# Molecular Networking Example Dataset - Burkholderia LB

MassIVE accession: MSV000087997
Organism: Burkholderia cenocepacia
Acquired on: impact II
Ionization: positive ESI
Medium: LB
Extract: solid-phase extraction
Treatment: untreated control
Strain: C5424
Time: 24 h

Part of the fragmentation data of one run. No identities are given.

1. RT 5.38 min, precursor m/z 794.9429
155.081 [0.120], 229.154 [1.000],
302.149 [0.095], 376.222 [0.073],
530.296 [0.651]

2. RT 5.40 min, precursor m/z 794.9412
155.081 [0.131], 229.154 [1.000],
302.149 [0.095], 376.222 [0.070],
530.296 [0.734]

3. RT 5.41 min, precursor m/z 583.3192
70.065 [0.254], 127.086 [0.161],
155.081 [0.305], 229.154 [1.000],
233.128 [0.536], 261.123 [0.345],
279.133 [0.109], 302.150 [0.061],
376.186 [0.316], 530.296 [0.587]

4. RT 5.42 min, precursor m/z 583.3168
70.065 [0.211], 127.086 [0.163],
155.081 [0.303], 229.154 [1.000],
230.157 [0.122], 233.128 [0.553],
234.131 [0.081], 261.123 [0.343],
279.134 [0.097], 302.150 [0.066],
376.187 [0.289], 530.296 [0.618]

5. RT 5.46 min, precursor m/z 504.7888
70.065 [0.208], 72.080 [0.041],
213.086 [0.083], 226.118 [0.141],
230.112 [1.000], 339.202 [0.063],
468.244 [0.053], 504.789 [0.044]

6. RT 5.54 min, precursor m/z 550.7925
70.065 [0.260], 136.075 [0.172],
155.081 [0.115], 183.149 [0.110],
213.087 [0.073], 217.133 [0.099],
230.113 [1.000], 235.143 [0.118],
245.127 [0.096], 252.133 [0.076],
263.138 [0.110], 337.223 [0.140],
365.217 [0.063], 419.725 [0.069],
507.257 [0.042], 550.789 [0.101]

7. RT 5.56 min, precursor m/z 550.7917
70.065 [0.291], 110.071 [0.041],
116.070 [0.044], 136.075 [0.199],
155.081 [0.128], 183.148 [0.127],
213.087 [0.077], 217.133 [0.127],
230.113 [1.000], 235.144 [0.131],
240.169 [0.040], 245.128 [0.096],
252.134 [0.077], 263.138 [0.131],
337.223 [0.139], 365.217 [0.070],
419.726 [0.083], 507.260 [0.044],
550.790 [0.104]

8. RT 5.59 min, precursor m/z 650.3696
70.065 [0.193], 86.096 [0.048],
129.102 [0.057], 213.086 [0.102],
226.118 [0.116], 230.113 [1.000],
244.129 [0.103], 292.165 [0.047],
339.202 [0.063], 468.244 [0.091],
650.366 [0.745]

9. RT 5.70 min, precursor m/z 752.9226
70.065 [0.161], 169.132 [0.050],
211.142 [0.068], 215.138 [1.000],
226.118 [0.174], 229.154 [0.224],
263.139 [0.048], 296.196 [0.058],
316.186 [0.124], 326.207 [0.107],
340.160 [0.361], 360.192 [0.169],
425.249 [0.091], 453.246 [0.183],
530.297 [0.048], 540.276 [0.049],
620.340 [0.044], 638.350 [0.081],
653.359 [0.625]

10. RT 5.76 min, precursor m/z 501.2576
70.065 [0.331], 120.080 [0.044],
155.081 [0.125], 183.148 [0.091],
213.086 [0.094], 217.132 [0.055],
230.113 [1.000], 233.128 [0.048],
245.128 [0.048], 261.123 [0.045],
337.222 [0.047], 501.257 [0.050]

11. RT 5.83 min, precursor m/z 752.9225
70.065 [0.113], 173.128 [0.054],
215.138 [1.000], 226.117 [0.180],
230.113 [0.059], 308.195 [0.046],
316.186 [0.147], 340.161 [0.350],
357.186 [0.050], 360.190 [0.069],
391.234 [0.045], 409.244 [0.046],
425.250 [0.098], 453.244 [0.248],
522.264 [0.052], 537.302 [0.067],
540.275 [0.053], 545.292 [0.062],
635.347 [0.052], 638.350 [0.106],
653.360 [0.734], 752.920 [0.481]

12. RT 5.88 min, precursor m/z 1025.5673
199.143 [0.036], 245.113 [0.089],
342.180 [0.139], 355.160 [0.054],
359.208 [0.023], 373.171 [0.038],
427.269 [0.048], 455.264 [0.203],
472.291 [0.069], 486.269 [0.063],
555.328 [0.074], 583.323 [0.558],
584.325 [0.180], 653.400 [0.055],
682.391 [0.073], 781.459 [0.134],
827.428 [0.517], 828.431 [0.227],
1025.566 [1.000]

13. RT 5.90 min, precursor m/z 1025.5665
199.143 [0.035], 245.113 [0.093],
342.180 [0.140], 355.160 [0.053],
373.170 [0.035], 427.269 [0.043],
455.264 [0.204], 472.290 [0.072],
486.269 [0.067], 555.328 [0.072],
583.322 [0.595], 584.326 [0.187],
653.400 [0.059], 682.390 [0.079],
781.459 [0.148], 827.428 [0.570],
828.431 [0.252], 1025.567 [1.000]

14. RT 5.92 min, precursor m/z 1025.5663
70.065 [0.030], 199.143 [0.042],
245.113 [0.106], 342.180 [0.160],
355.160 [0.062], 373.171 [0.039],
427.269 [0.052], 455.264 [0.232],
472.290 [0.076], 486.269 [0.074],
555.329 [0.083], 583.323 [0.643],
584.325 [0.210], 653.401 [0.065],
682.391 [0.090], 781.460 [0.167],
810.404 [0.027], 827.429 [0.648],
828.432 [0.282], 1025.567 [1.000]

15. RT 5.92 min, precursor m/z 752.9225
70.065 [0.105], 173.128 [0.055],
215.138 [1.000], 226.118 [0.167],
230.113 [0.053], 296.197 [0.072],
308.195 [0.045], 316.186 [0.130],
340.160 [0.269], 360.191 [0.171],
409.241 [0.042], 425.250 [0.070],
453.245 [0.208], 537.300 [0.050],
540.278 [0.056], 638.349 [0.088],
653.360 [0.608], 752.920 [0.470]

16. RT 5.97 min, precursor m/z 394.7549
70.065 [0.761], 110.071 [0.305],
138.065 [0.054], 166.060 [0.251],
209.138 [0.095], 220.107 [0.164],
229.154 [1.000], 237.134 [0.420],
261.133 [0.079], 329.207 [0.073],
350.217 [0.178], 376.197 [0.068]

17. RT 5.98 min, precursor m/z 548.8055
70.065 [0.220], 136.075 [0.147],
155.081 [0.113], 183.148 [0.114],
213.086 [0.080], 217.133 [0.093],
230.112 [1.000], 231.115 [0.054],
235.143 [0.118], 245.128 [0.089],
252.133 [0.078], 263.138 [0.118],
337.222 [0.157], 365.217 [0.075],
419.725 [0.127], 507.258 [0.053]

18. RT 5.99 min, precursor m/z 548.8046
70.065 [0.211], 136.075 [0.153],
155.081 [0.115], 183.148 [0.115],
213.086 [0.084], 217.133 [0.104],
230.112 [1.000], 231.115 [0.055],
235.143 [0.113], 245.128 [0.091],
252.133 [0.076], 263.138 [0.118],
337.222 [0.161], 365.217 [0.078],
419.725 [0.133], 507.258 [0.055]

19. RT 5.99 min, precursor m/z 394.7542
70.065 [0.712], 110.071 [0.307],
136.075 [0.075], 166.061 [0.255],
209.139 [0.095], 211.142 [0.053],
220.108 [0.161], 229.154 [1.000],
237.134 [0.413], 261.134 [0.061],
350.218 [0.214], 376.198 [0.098]

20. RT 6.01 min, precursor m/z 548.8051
70.065 [0.223], 136.075 [0.145],
155.081 [0.111], 183.148 [0.107],
213.086 [0.076], 217.133 [0.096],
230.112 [1.000], 231.116 [0.056],
235.143 [0.112], 245.128 [0.087],
252.133 [0.073], 263.138 [0.120],
337.222 [0.153], 365.217 [0.075],
419.725 [0.128], 507.259 [0.056]

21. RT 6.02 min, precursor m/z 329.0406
281.037 [0.890], 296.060 [0.171],
329.040 [1.000]

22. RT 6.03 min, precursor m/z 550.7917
70.065 [0.229], 133.060 [0.046],
136.075 [0.153], 155.081 [0.112],
183.148 [0.133], 211.143 [0.045],
213.086 [0.084], 217.133 [0.093],
230.112 [1.000], 231.115 [0.109],
235.143 [0.117], 245.127 [0.089],
252.133 [0.083], 263.138 [0.120],
337.222 [0.167], 365.217 [0.076],
419.725 [0.127], 507.258 [0.058],
550.790 [0.120]

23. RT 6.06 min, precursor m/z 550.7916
70.065 [0.230], 133.060 [0.042],
136.075 [0.149], 155.081 [0.113],
183.148 [0.139], 211.143 [0.053],
213.086 [0.082], 217.133 [0.097],
230.112 [1.000], 231.115 [0.107],
235.143 [0.113], 245.127 [0.082],
252.133 [0.076], 263.138 [0.116],
337.222 [0.163], 365.217 [0.077],
419.725 [0.122], 507.258 [0.063],
550.791 [0.116]

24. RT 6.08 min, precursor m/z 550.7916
70.065 [0.238], 133.060 [0.042],
136.075 [0.144], 155.081 [0.115],
183.148 [0.159], 211.143 [0.079],
213.086 [0.085], 217.133 [0.093],
230.112 [1.000], 231.115 [0.102],
235.143 [0.112], 245.127 [0.085],
252.133 [0.079], 263.138 [0.123],
337.222 [0.166], 365.217 [0.076],
419.725 [0.112], 507.259 [0.056],
550.791 [0.109]

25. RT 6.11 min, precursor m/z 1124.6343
199.143 [0.024], 296.197 [0.019],
342.180 [0.094], 344.180 [0.112],
359.207 [0.016], 427.270 [0.017],
455.264 [0.110], 472.239 [0.057],
486.268 [0.023], 555.328 [0.028],
583.322 [0.297], 653.400 [0.036],
682.391 [0.031], 781.459 [0.136],
926.495 [0.372], 1122.558 [0.051],
1124.632 [1.000]

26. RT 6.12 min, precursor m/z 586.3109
70.065 [0.259], 86.095 [0.047],
120.080 [0.042], 136.075 [0.302],
155.080 [0.102], 183.148 [0.179],
211.144 [0.060], 217.132 [0.117],
230.112 [1.000], 245.128 [0.096],
301.149 [0.104], 337.223 [0.183],
365.217 [0.085], 578.298 [0.072],
586.309 [0.196]

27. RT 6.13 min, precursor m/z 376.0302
70.064 [0.108], 169.132 [0.041],
316.009 [0.540], 330.025 [0.597],
376.029 [1.000]

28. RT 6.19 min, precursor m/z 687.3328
70.065 [0.226], 110.071 [0.056],
167.081 [0.066], 189.086 [0.046],
212.102 [0.169], 217.081 [0.197],
229.154 [1.000], 230.157 [0.124],
244.129 [0.056], 288.118 [0.108],
309.145 [0.060], 343.197 [0.045],
440.249 [0.313], 534.219 [0.088],
619.272 [0.049], 678.822 [0.044],
687.331 [0.473]

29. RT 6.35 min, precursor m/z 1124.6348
199.143 [0.027], 296.196 [0.022],
342.180 [0.094], 344.181 [0.116],
427.269 [0.022], 454.227 [0.054],
455.263 [0.129], 456.267 [0.036],
472.239 [0.070], 486.270 [0.031],
555.329 [0.038], 583.323 [0.420],
653.401 [0.056], 682.391 [0.046],
781.459 [0.195], 926.496 [0.429],
1124.633 [1.000]

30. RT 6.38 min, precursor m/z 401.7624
70.065 [0.760], 110.071 [0.509],
132.101 [0.119], 166.060 [0.239],
178.134 [0.127], 223.155 [0.316],
229.154 [1.000], 234.123 [0.155],
251.150 [0.543], 336.215 [0.065],
364.234 [0.170], 376.196 [0.063],
401.763 [0.055]

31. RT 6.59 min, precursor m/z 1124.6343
199.143 [0.024], 342.180 [0.091],
344.181 [0.102], 427.269 [0.020],
454.228 [0.047], 455.264 [0.126],
456.267 [0.034], 472.240 [0.071],
486.270 [0.029], 555.330 [0.044],
583.323 [0.479], 653.401 [0.068],
682.391 [0.059], 781.460 [0.235],
926.497 [0.453], 927.500 [0.226],
1124.634 [1.000]

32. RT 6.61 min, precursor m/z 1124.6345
199.143 [0.034], 342.181 [0.114],
344.181 [0.131], 427.270 [0.027],
454.228 [0.058], 455.264 [0.161],
456.267 [0.042], 472.239 [0.088],
486.271 [0.042], 555.330 [0.054],
583.323 [0.586], 584.326 [0.189],
653.402 [0.086], 682.392 [0.075],
753.466 [0.025], 781.460 [0.284],
926.498 [0.519], 927.501 [0.260],
1124.634 [1.000]

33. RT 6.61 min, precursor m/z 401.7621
70.065 [0.611], 110.070 [0.309],
166.061 [0.186], 183.148 [0.050],
223.154 [0.187], 229.154 [1.000],
234.124 [0.109], 251.149 [0.417],
261.134 [0.063], 364.233 [0.189]

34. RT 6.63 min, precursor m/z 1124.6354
199.144 [0.033], 296.195 [0.022],
342.180 [0.115], 344.180 [0.142],
427.269 [0.029], 454.229 [0.060],
455.264 [0.161], 456.267 [0.040],
472.239 [0.084], 486.270 [0.037],
555.329 [0.049], 583.323 [0.517],
653.401 [0.075], 682.391 [0.061],
781.459 [0.216], 926.496 [0.430],
1124.633 [1.000]

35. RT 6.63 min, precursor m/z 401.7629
70.065 [0.550], 110.071 [0.396],
166.060 [0.262], 223.155 [0.185],
229.154 [1.000], 234.123 [0.125],
251.150 [0.462], 336.214 [0.062],
364.234 [0.169], 401.761 [0.057]

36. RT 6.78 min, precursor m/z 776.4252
70.065 [0.109], 197.128 [0.046],
215.138 [0.079], 230.113 [0.142],
245.113 [1.000], 296.196 [0.080],
331.159 [0.065], 342.182 [0.062],
365.218 [0.062], 395.265 [0.055],
455.266 [0.058], 530.295 [0.127],
583.323 [0.124], 626.352 [0.046],
725.417 [0.299], 774.417 [0.191],
776.424 [0.485]

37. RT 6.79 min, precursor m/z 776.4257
70.065 [0.107], 197.128 [0.053],
215.138 [0.055], 230.113 [0.158],
245.112 [1.000], 296.197 [0.106],
331.161 [0.086], 342.182 [0.059],
365.217 [0.051], 395.265 [0.049],
455.264 [0.049], 530.296 [0.083],
583.323 [0.118], 626.352 [0.062],
725.418 [0.353], 774.417 [0.152],
776.423 [0.447]

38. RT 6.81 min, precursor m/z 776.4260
70.065 [0.086], 86.096 [0.042],
197.128 [0.053], 215.138 [0.044],
230.113 [0.139], 245.113 [1.000],
296.196 [0.096], 331.160 [0.107],
342.181 [0.049], 395.265 [0.055],
455.265 [0.060], 530.298 [0.064],
583.323 [0.129], 626.351 [0.047],
725.417 [0.259], 774.418 [0.069],
776.423 [0.321]

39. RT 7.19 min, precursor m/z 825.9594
70.065 [0.071], 197.128 [0.081],
227.102 [0.292], 229.117 [0.083],
230.113 [0.264], 247.128 [0.060],
296.196 [0.181], 298.174 [0.045],
326.169 [0.041], 331.160 [0.181],
342.179 [0.060], 344.181 [1.000],
395.264 [0.105], 397.242 [0.062],
454.228 [0.045], 455.264 [0.077],
496.312 [0.061], 527.283 [0.059],
583.323 [0.251], 626.350 [0.123],
707.408 [0.078], 725.418 [0.664]

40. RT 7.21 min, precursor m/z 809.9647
229.154 [0.067], 263.138 [0.191],
360.191 [1.000], 459.258 [0.043],
809.961 [0.196]

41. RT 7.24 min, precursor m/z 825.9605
70.065 [0.087], 169.133 [0.043],
199.108 [0.097], 227.102 [0.317],
230.113 [0.258], 244.128 [0.191],
296.196 [0.150], 298.176 [0.050],
326.171 [0.042], 331.160 [0.164],
344.181 [1.000], 395.264 [0.091],
397.243 [0.061], 455.264 [0.075],
583.323 [0.205], 626.348 [0.097],
707.407 [0.060], 725.417 [0.512]

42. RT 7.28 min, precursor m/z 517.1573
70.065 [0.204], 110.071 [0.067],
120.080 [0.139], 181.085 [0.648],
217.134 [0.052], 229.154 [0.271],
232.096 [0.110], 317.052 [1.000],
517.156 [0.806]

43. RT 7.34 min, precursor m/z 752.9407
70.065 [0.099], 183.149 [0.068],
211.143 [0.046], 229.155 [0.141],
263.139 [0.273], 360.191 [1.000]

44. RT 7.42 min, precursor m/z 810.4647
229.154 [0.062], 263.138 [0.207],
360.191 [1.000]

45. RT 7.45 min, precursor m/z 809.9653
70.065 [0.043], 229.154 [0.094],
263.138 [0.229], 360.191 [1.000],
459.261 [0.048]

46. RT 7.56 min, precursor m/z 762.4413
70.065 [0.201], 147.076 [0.106],
169.133 [0.079], 185.164 [0.054],
211.145 [0.069], 226.118 [0.109],
229.154 [0.552], 244.128 [1.000],
286.176 [0.136], 321.156 [0.090],
325.187 [0.118], 383.228 [0.385],
409.281 [0.085], 733.460 [0.096],
760.439 [0.089]

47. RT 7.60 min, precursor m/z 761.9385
70.065 [0.192], 147.076 [0.140],
169.133 [0.071], 197.128 [0.086],
226.119 [0.061], 229.154 [0.460],
230.159 [0.055], 244.129 [1.000],
286.177 [0.068], 321.155 [0.098],
383.228 [0.254], 760.413 [0.104],
761.934 [0.649]

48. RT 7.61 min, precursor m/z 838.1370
70.065 [0.077], 226.118 [0.050],
229.155 [0.051], 245.113 [1.000],
340.160 [0.070], 342.181 [0.076],
453.245 [0.073], 583.322 [0.098],
653.360 [0.108], 827.429 [0.059],
838.131 [0.554]

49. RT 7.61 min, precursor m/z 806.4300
70.065 [0.122], 183.148 [0.065],
213.086 [0.053], 230.113 [1.000],
337.222 [0.057], 365.217 [0.084],
611.355 [0.082]

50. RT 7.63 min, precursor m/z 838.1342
70.065 [0.072], 226.118 [0.044],
245.112 [1.000], 340.161 [0.063],
342.180 [0.064], 453.245 [0.067],
583.321 [0.117], 653.361 [0.121],
827.428 [0.059], 838.132 [0.543]

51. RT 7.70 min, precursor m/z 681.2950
70.065 [0.159], 183.149 [0.068],
213.086 [0.052], 217.132 [0.051],
230.113 [1.000], 261.006 [0.241],
337.223 [0.116], 365.219 [0.067],
681.293 [0.086]

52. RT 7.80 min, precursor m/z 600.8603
70.065 [0.330], 110.071 [0.109],
155.081 [0.215], 229.154 [0.810],
348.203 [0.077], 600.858 [1.000]

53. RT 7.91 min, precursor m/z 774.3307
70.065 [0.143], 183.148 [0.338],
211.143 [0.280], 229.154 [0.127],
308.051 [1.000], 336.045 [0.170],
774.328 [0.592]

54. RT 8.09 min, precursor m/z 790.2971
70.065 [0.107], 155.081 [0.219],
199.023 [0.046], 229.154 [1.000],
245.125 [0.042], 261.006 [0.317],
302.148 [0.047], 790.296 [0.468]

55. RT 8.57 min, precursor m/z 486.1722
105.101 [0.058], 129.101 [0.055],
228.013 [0.441], 269.053 [0.216],
284.076 [1.000], 486.169 [0.088]

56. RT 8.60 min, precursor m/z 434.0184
70.065 [0.032], 375.005 [0.176],
388.012 [0.450], 400.984 [0.076],
434.018 [1.000]

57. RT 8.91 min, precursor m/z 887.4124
70.064 [0.058], 183.148 [0.100],
211.143 [0.105], 229.154 [0.976],
230.157 [0.121], 308.051 [1.000],
336.046 [0.179], 342.239 [0.041],
421.135 [0.066], 439.291 [0.040],
449.131 [0.184], 887.412 [0.720]

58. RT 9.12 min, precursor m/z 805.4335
70.028 [0.093], 99.055 [0.058],
128.070 [0.330], 145.096 [0.345],
197.091 [0.294], 210.086 [0.197],
214.117 [0.101], 266.112 [0.093],
362.267 [0.041], 805.430 [1.000]

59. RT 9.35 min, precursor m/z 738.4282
84.080 [0.045], 129.101 [0.067],
139.049 [0.063], 199.107 [0.251],
200.139 [0.067], 216.133 [0.240],
218.149 [0.524], 224.138 [0.040],
229.153 [0.159], 268.128 [0.439],
270.143 [1.000], 322.138 [0.062],
337.149 [0.082], 339.165 [0.141],
736.410 [0.236], 738.424 [0.594]

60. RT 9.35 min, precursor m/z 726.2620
70.064 [0.115], 229.153 [1.000],
323.051 [0.302], 726.258 [0.059]

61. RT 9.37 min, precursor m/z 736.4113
70.028 [0.045], 128.069 [0.053],
139.049 [0.095], 141.065 [0.077],
182.080 [0.052], 199.106 [0.430],
216.133 [0.570], 218.149 [0.254],
224.138 [0.045], 268.128 [1.000],
270.143 [0.488], 285.154 [0.051],
320.122 [0.068], 337.148 [0.173],
339.164 [0.071], 736.409 [0.694]

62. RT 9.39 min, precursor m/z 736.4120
128.070 [0.059], 139.049 [0.076],
141.065 [0.068], 170.080 [0.044],
182.080 [0.052], 197.091 [0.099],
199.106 [0.436], 216.133 [0.604],
268.127 [1.000], 285.154 [0.055],
320.123 [0.062], 337.149 [0.148],
736.409 [0.555]

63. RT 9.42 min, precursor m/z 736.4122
70.028 [0.042], 82.065 [0.043],
128.069 [0.069], 139.049 [0.092],
170.080 [0.042], 182.080 [0.053],
197.091 [0.105], 199.107 [0.451],
216.133 [0.663], 239.102 [0.046],
268.128 [1.000], 285.155 [0.059],
320.122 [0.064], 337.149 [0.153],
736.409 [0.584]
